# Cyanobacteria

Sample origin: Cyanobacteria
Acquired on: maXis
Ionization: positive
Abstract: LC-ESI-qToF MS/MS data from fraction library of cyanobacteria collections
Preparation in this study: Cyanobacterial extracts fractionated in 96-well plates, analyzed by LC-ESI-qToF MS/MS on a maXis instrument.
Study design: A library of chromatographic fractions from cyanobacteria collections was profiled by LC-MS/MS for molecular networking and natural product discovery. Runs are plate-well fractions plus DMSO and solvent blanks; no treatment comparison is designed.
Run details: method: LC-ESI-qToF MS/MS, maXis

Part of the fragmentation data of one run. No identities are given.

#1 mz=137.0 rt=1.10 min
>10%: 90.5 91.0 98.0 99.5 107.0 109.0 116.0 117.5 125.0 135.0

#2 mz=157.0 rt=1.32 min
>10%: 90.5 98.0 99.0 107.0 108.5 116.0 116.0 117.0 118.5 146.0

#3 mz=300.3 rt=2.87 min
>10%: 300.3
<10%: 108.0 163.0 212.9 257.9 258.0 262.2 263.7 264.2 298.3

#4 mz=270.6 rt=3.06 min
>10%: 243.6 252.6 253.1 261.6 262.1 270.6
<10%: 162.6 212.6 261.8 266.5

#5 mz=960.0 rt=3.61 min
>10%: 960.0
<10%: 279.7 490.1 651.0 720.7 730.7 759.7 785.9 831.8 903.3

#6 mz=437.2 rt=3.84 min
>10%: 437.2 437.3
<10%: 204.1 380.1 391.9 398.1 402.5 403.4 418.9 420.3

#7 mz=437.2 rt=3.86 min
>10%: 437.2
<10%: 225.2 264.1 273.8 281.9 327.2 333.1 404.8 421.3 435.2

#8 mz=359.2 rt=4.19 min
>10%: 331.9 338.9 357.2 359.2
<10%: 111.7 182.1 263.9 267.8 282.0 316.4

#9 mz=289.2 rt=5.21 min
>10%: 233.1 289.2
<10%: 201.9 206.8 217.6 218.9 238.6 278.4 287.2 287.3

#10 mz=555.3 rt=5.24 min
>10%: 177.9 289.2
<10%: 113.1 374.8 430.9 466.8 511.3 513.3 532.0 539.3

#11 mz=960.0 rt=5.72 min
>10%: 91.4 960.0
<10%: 334.1 454.3 466.5 467.3 595.2 681.3 736.6 874.8

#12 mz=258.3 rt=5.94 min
>10%: 256.3 256.3 258.3
<10%: 109.1 183.0 189.2 195.1 216.0 242.2 249.5

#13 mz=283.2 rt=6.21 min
>10%: 222.6 229.1 245.0 251.6 253.2 255.2 259.5 283.2
<10%: 157.7 165.2

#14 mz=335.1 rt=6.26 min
>10%: 295.2 335.1
<10%: 100.6 187.0 204.9 258.3 311.0 333.2 335.0 335.3

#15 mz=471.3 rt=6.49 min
>10%: 341.2 439.3 469.3 471.3
<10%: 173.1 205.1 277.1 453.3 454.3 469.2

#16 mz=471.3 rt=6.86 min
>10%: 143.1 205.1 266.0 385.3 393.3 403.3 417.3 421.3 454.3 471.3

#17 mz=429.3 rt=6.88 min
>10%: 227.0 241.2 249.2 251.2 286.2 295.2 341.1 348.9 429.3 429.3

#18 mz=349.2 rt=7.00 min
>10%: 270.3 349.2 349.2
<10%: 166.4 173.1 260.1 269.1 297.7 322.9 349.3

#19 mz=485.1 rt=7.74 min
>10%: 165.1 342.9 350.9 482.3 483.3 485.1
<10%: 224.6 245.0 270.1 370.9

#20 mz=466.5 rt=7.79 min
>10%: 463.3 466.5
<10%: 135.1 149.1 165.2 258.6 402.3 421.8 464.3 466.3

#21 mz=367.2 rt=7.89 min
>10%: 367.2
<10%: 108.0 135.1 156.1 192.3 211.2 269.7 288.9 345.3 365.3

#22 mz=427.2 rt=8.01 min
>10%: 226.9 288.9 427.2 427.3
<10%: 125.1 167.1 220.9 286.2 367.8 424.8

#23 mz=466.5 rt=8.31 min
>10%: 466.5
<10%: 144.1 227.0 243.9 300.2 422.0 427.2 450.8 464.4 466.4

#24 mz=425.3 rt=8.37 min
>10%: 425.3
<10%: 159.0 288.9 310.9 337.2 354.9 364.4 387.1 392.3 423.3

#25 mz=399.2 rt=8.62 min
>10%: 399.2
<10%: 149.1 195.0 218.0 269.1 297.7 357.2 396.7 399.1 399.3

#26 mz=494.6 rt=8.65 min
>10%: 156.1 227.0 288.9 378.9 494.6
<10%: 270.3 290.8 356.9 428.2 453.3

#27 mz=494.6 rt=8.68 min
>10%: 494.6
<10%: 184.9 220.9 226.9 270.3 288.9 369.2 453.3 492.6 494.7

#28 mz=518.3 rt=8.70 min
>10%: 152.1 227.0 300.2 322.7 342.8 439.2 496.3 515.4 516.4 518.3

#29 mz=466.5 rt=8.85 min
>10%: 466.5
<10%: 135.1 141.0 168.9 216.9 262.9 375.8 463.3 463.8 464.5

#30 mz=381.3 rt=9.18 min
>10%: 109.1 127.1 381.3
<10%: 135.1 163.1 177.1 189.2 313.3 342.9 381.4
